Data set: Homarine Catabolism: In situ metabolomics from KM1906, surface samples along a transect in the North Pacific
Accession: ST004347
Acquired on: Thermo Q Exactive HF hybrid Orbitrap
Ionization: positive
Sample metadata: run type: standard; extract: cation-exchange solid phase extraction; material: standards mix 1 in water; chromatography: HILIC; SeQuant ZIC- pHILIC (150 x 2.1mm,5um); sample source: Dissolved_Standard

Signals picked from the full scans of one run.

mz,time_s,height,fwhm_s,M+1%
113.108,778,2.5e5,21,-
202.922,778,1.2e5,23,-
88.076,780,2.5e5,23,-
62.982,781,3.1e5,8,-
98.072,784,1.9e5,23,-
200.975,787,1.6e5,17,-
178.993,789,4.3e5,15,-
124.087,792,2.6e5,6,-
244.112,793,1.1e6,32,11
104.071,793,8.4e5,354,-
109.029,793,4.8e5,15,7
305.001,793,2.5e5,16,-
360.997,793,1.7e5,15,-
283.019,794,7.8e5,14,8
243.027,794,1.9e5,14,-
278.064,794,1.4e5,13,-
98.985,795,6.0e5,22,-
72.081,796,2.0e5,39,-
214.969,798,2.9e5,27,-
171.005,798,2.9e5,22,5
140.011,798,1.3e5,23,-
210.998,799,3.6e5,23,-
288.975,799,1.5e5,22,-
192.987,799,1.3e5,23,-
124.087,807,2.7e5,36,-
88.076,807,2.6e5,11,-
123.041,812,2.0e5,61,13
62.982,816,2.9e5,31,-
88.076,817,2.5e5,12,5
357.076,820,1.2e5,14,14
313.112,821,5.4e5,13,10
100.076,821,1.4e5,8,-
291.130,822,2.8e6,14,10
62.982,822,2.7e5,12,-
335.094,823,2.4e5,13,13
127.039,829,1.6e5,5,-
278.064,833,2.6e5,13,8
243.027,833,1.4e5,14,-
283.019,835,7.8e5,14,-
305.001,835,3.1e5,15,8
72.081,835,3.1e5,52,-
225.016,835,2.4e5,15,-
127.039,835,2.1e5,10,-
261.037,835,1.6e5,14,-
112.062,836,2.6e5,10,-
98.072,836,2.2e5,51,-
360.997,836,1.6e5,15,-
100.076,839,2.0e5,24,-
75.056,839,1.7e5,284,-
124.087,840,2.8e5,5,-
95.050,840,1.8e5,24,-
230.964,843,4.3e5,17,4
111.092,843,1.7e5,81,-
204.027,843,1.5e5,15,-
139.123,843,1.4e5,20,-
308.942,843,1.2e5,17,-
208.982,844,7.3e5,16,5
187.000,844,6.7e5,16,4
140.995,844,2.5e5,16,-
286.960,844,2.4e5,17,-
95.050,844,1.8e5,25,-
252.946,845,1.9e5,15,-
264.978,845,1.6e5,17,-
123.041,850,1.7e5,11,13
62.982,853,2.6e5,34,-
164.921,860,4.2e5,28,-
98.072,862,1.8e5,12,7
142.939,864,4.7e5,26,-
262.888,870,2.4e5,21,-
212.954,870,2.3e5,15,-
268.949,870,1.6e5,14,-
246.967,870,1.3e5,12,-
190.972,871,3.7e5,13,4
168.990,871,3.2e5,12,-
250.988,872,2.5e6,1112,-
130.159,872,2.2e5,185,-
75.056,875,1.7e5,29,-
95.050,875,1.5e5,5,-
123.041,883,1.7e5,10,14
88.076,885,2.9e5,76,-
218.988,886,7.4e5,13,7
240.970,886,1.9e5,15,-
62.982,889,2.2e5,10,-
272.970,889,1.4e5,323,-
111.092,892,1.7e5,225,11
144.982,895,1.3e5,273,-
113.108,897,3.2e5,169,-
139.123,897,1.5e5,303,-
62.983,902,3.0e5,31,-
72.081,908,2.0e5,34,6
95.050,912,1.8e5,37,-
95.050,917,1.7e5,5,-
258.980,918,1.4e5,15,-
236.998,919,3.5e5,14,8
98.072,919,2.0e5,27,-
124.087,920,2.5e5,88,-
62.983,928,2.9e5,10,-
95.050,934,2.0e5,19,-
62.982,937,3.1e5,10,-
396.916,941,1.2e5,181,-
